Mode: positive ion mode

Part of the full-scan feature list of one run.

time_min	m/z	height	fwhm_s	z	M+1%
5.31	594.058	1.1e1	3	-	-
5.33	112.011	2.0e1	6	-	-
5.34	393.176	4.5e1	4	-	-
5.34	730.175	1.6e1	3	-	-
5.34	100.506	1.4e1	13	-	-
5.34	114.966	1.2e1	4	-	-
5.34	110.013	1.2e1	3	-	-
5.35	133.097	2.8e1	3	-	-
5.35	157.999	1.7e1	3	-	-
5.35	801.180	1.3e1	4	-	-
5.36	520.222	1.3e1	3	-	-
5.38	169.968	1.2e1	6	-	-
5.40	835.256	3.4e1	4	-	-
5.40	112.955	1.7e1	5	-	-
5.41	115.962	1.9e1	3	-	-
5.43	156.971	1.1e1	6	-	-
5.44	111.979	2.0e1	10	-	-
5.45	115.960	1.5e1	6	-	-
5.45	139.982	1.3e1	4	-	-
5.46	110.017	1.9e1	4	-	-
5.47	491.124	9.1e0	4	-	-
5.48	392.249	1.6e1	4	-	-
5.49	159.959	1.4e1	9	-	-
5.51	744.193	4.4e1	3	-	-
5.51	111.982	1.9e1	2	-	-
5.52	128.947	5.4e1	4	-	-
5.52	746.201	3.9e1	5	-	-
5.52	754.240	3.5e1	5	-	-
5.52	102.011	1.1e1	7	-	-
5.54	771.194	3.4e1	6	-	-
5.54	714.187	3.3e1	3	-	-
5.55	186.955	4.8e1	14	-	-
5.55	139.978	1.2e1	7	-	-
5.55	117.954	1.2e1	2	-	-
5.56	801.206	5.2e1	5	-	-
5.56	141.959	4.3e1	6	-	-
5.56	111.979	2.3e1	5	-	-
5.56	236.166	1.0e1	4	-	-
5.57	715.181	3.7e1	6	1	38
5.57	115.964	1.7e1	13	-	-
